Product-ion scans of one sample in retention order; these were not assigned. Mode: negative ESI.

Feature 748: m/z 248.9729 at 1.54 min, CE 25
{"msms": [[151.0253, 2], [248.9731, 100]]}

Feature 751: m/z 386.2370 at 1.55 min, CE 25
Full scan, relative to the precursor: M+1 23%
{"msms": [[386.2369, 100], [386.3521, 1]]}

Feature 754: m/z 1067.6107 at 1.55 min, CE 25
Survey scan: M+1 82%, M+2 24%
{"msms": [[196.0374, 3], [214.0480, 9], [229.1958, 5], [283.2429, 34], [303.2327, 17], [327.2327, 100], [500.2781, 8], [524.2779, 83]]}

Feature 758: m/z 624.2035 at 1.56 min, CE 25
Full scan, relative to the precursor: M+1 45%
{"msms": [[78.9579, 32], [115.9199, 10], [116.9275, 8], [140.0111, 9], [141.9592, 29], [152.9950, 100], [178.8842, 8], [179.8914, 34], [180.8991, 13], [196.0373, 11], [196.8943, 43], [204.9226, 8], [205.9308, 24], [222.9338, 17], [223.9398, 8], [235.9177, 19], [236.9260, 12], [247.9422, 9], [277.9522, 18], [279.9684, 65], [327.2334, 14], [427.1284, 10], [547.1570, 14], [564.1599, 20], [588.1826, 33], [606.1942, 46], [620.1741, 10], [624.2030, 76]]}

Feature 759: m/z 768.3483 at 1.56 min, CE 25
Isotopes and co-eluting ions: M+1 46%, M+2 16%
{"msms": [[196.0376, 3], [214.0482, 7], [229.1969, 5], [283.2429, 34], [327.2326, 100], [524.2779, 67]]}

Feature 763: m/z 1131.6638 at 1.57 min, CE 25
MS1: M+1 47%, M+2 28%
{"msms": [[224.0694, 4], [229.1960, 3], [242.0795, 9], [259.2429, 3], [279.2329, 89], [283.2429, 17], [303.2329, 72], [327.2329, 61], [504.3098, 89], [528.3096, 73], [552.3099, 100], [564.3314, 7], [588.3314, 5], [612.3318, 6]]}

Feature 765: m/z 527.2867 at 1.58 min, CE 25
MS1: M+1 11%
{"msms": [[78.9577, 3], [140.0107, 5], [142.0151, 2], [196.0377, 8], [197.0404, 3], [198.0418, 5], [214.0486, 10], [215.0512, 5], [216.0529, 12], [229.1949, 4], [230.1992, 9], [231.2020, 4], [283.2434, 15], [284.2465, 56], [285.2174, 2], [285.2503, 29], [286.2531, 23], [327.2334, 24], [328.1911, 3], [328.2366, 89], [328.2826, 3], [329.1945, 3], [329.2396, 69], [330.2426, 100], [527.2878, 71]]}

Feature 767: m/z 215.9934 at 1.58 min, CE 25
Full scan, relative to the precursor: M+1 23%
{"msms": [[144.0083, 2], [215.9928, 100]]}

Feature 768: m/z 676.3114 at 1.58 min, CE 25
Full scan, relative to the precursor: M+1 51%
{"msms": [[108.9335, 2], [140.0108, 3], [156.9801, 4], [184.9387, 3], [196.0377, 7], [214.0481, 8], [229.0043, 4], [229.1956, 4], [283.2427, 39], [301.2251, 4], [327.2326, 100], [327.2769, 4], [450.5141, 3], [524.2781, 65]]}

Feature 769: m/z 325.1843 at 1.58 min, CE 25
{"msms": [[227.1793, 1], [279.2309, 1], [281.2276, 4], [307.1878, 1], [318.3579, 1], [325.1839, 100]]}

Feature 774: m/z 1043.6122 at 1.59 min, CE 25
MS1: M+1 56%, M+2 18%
{"msms": [[140.0111, 2], [196.0377, 4], [214.0482, 9], [229.1956, 5], [259.2426, 2], [283.2431, 33], [303.2330, 41], [327.2329, 100], [500.2787, 21], [524.2783, 94]]}

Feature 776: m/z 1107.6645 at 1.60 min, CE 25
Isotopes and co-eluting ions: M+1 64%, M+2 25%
{"msms": [[224.0688, 2], [242.0797, 7], [259.2433, 4], [279.2329, 95], [303.2329, 92], [504.3099, 99], [528.3095, 100], [564.3317, 7], [588.3314, 8]]}

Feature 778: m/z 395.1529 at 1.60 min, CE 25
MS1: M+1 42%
{"msms": [[99.9247, 14], [100.9326, 5], [102.8571, 2], [115.9197, 31], [116.9275, 37], [230.9958, 3], [278.0328, 2], [295.2165, 2], [301.2088, 4], [301.2424, 3], [320.0713, 5], [347.1328, 3], [359.1317, 2], [373.1120, 6], [377.1424, 60], [391.1217, 16], [395.1527, 100]]}

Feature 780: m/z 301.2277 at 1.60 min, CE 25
{"msms": [[203.1798, 26], [257.2276, 100], [262.2044, 19], [262.2356, 19], [275.8731, 19]]}

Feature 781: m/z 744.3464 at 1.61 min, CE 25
{"msms": [[214.0481, 4], [259.2438, 6], [303.2330, 100], [500.2785, 44]]}

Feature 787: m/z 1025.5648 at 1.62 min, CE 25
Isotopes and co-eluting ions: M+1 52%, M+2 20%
{"msms": [[196.0371, 5], [214.0480, 10], [229.1954, 4], [259.2431, 5], [283.2428, 23], [303.2327, 100], [327.2326, 71], [500.2781, 48], [524.2779, 57]]}

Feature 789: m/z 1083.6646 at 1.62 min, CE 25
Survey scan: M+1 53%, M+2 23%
{"msms": [[242.0791, 2], [279.2327, 86], [504.3094, 100], [564.3311, 9]]}

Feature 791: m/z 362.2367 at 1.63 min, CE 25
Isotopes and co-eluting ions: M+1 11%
{"msms": [[362.1298, 1], [362.2370, 100], [362.3439, 1]]}

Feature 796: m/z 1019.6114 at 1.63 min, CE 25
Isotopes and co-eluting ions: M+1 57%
{"msms": [[214.0482, 5], [259.2430, 5], [279.2328, 12], [303.2327, 100], [476.2786, 7], [500.2781, 58]]}

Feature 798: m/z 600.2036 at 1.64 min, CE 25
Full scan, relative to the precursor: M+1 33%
{"msms": [[78.9579, 25], [115.9197, 6], [141.9592, 31], [152.9950, 93], [171.0056, 6], [178.8837, 6], [179.8915, 22], [180.8994, 6], [196.0375, 9], [196.8943, 36], [204.9237, 6], [205.9312, 17], [222.9342, 12], [223.9407, 9], [235.9183, 16], [236.9264, 9], [247.9420, 6], [277.9531, 15], [279.9680, 42], [303.2323, 30], [403.1312, 10], [457.2375, 9], [523.1558, 16], [540.1585, 21], [564.1829, 38], [582.1926, 40], [596.1757, 9], [600.2034, 100]]}

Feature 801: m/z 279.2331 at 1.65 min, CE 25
{"msms": [[279.1244, 1], [279.1603, 1], [279.2328, 100]]}

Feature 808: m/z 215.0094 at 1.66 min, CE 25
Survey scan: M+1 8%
{"msms": [[214.9608, 1], [215.0094, 100], [215.0480, 1], [215.0588, 1], [215.1273, 1], [215.1656, 1]]}

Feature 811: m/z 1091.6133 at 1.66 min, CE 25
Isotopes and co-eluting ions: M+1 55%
{"msms": [[196.0379, 6], [214.0482, 8], [229.1953, 4], [283.2430, 34], [327.2327, 99], [524.2781, 100]]}

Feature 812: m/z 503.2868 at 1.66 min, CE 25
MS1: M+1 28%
{"msms": [[113.0229, 3], [140.0103, 2], [196.0368, 2], [214.0468, 3], [215.0511, 4], [216.0508, 5], [260.2463, 8], [261.2492, 4], [262.2520, 3], [277.1220, 3], [277.2171, 8], [278.2210, 19], [279.2319, 14], [303.2326, 26], [304.2362, 100], [304.2771, 3], [305.2396, 62], [306.2422, 91], [503.2856, 42]]}

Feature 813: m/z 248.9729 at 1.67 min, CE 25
{"msms": [[151.0257, 2], [248.9730, 100]]}

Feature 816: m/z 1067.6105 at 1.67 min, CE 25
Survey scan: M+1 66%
{"msms": [[140.0109, 2], [196.0375, 6], [214.0481, 11], [229.1959, 4], [259.2426, 5], [283.2430, 31], [303.2328, 82], [327.2328, 93], [500.2782, 50], [524.2780, 100]]}

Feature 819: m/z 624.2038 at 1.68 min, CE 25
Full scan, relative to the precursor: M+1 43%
{"msms": [[78.9579, 34], [115.9199, 9], [116.9277, 9], [141.9593, 29], [152.9950, 100], [171.0055, 7], [179.8914, 31], [180.8993, 14], [196.0376, 12], [196.8942, 48], [204.9241, 10], [205.9304, 27], [222.9337, 22], [223.9415, 8], [235.9178, 25], [236.9257, 9], [277.9521, 15], [279.9679, 63], [283.2424, 9], [327.2338, 14], [481.2360, 11], [547.1567, 12], [555.2504, 8], [564.1602, 20], [588.1833, 35], [606.1935, 53], [620.1732, 13], [624.2054, 77]]}

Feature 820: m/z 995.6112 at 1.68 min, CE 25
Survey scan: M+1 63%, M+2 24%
{"msms": [[214.0483, 3], [279.2327, 100], [476.2780, 56]]}

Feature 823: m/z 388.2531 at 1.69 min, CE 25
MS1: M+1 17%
{"msms": [[97.0604, 1], [388.2527, 100]]}

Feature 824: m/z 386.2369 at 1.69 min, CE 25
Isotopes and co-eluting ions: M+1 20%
{"msms": [[96.5564, 1], [228.8056, 1], [386.2370, 100]]}

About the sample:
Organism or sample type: Mus musculus
MS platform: Thermo Q Exactive Plus Orbitrap
Method: negative mode, reversed phase C18
Material: liver
Genotype: wild type
Treatment: 24 h fasting, no NAC
Sample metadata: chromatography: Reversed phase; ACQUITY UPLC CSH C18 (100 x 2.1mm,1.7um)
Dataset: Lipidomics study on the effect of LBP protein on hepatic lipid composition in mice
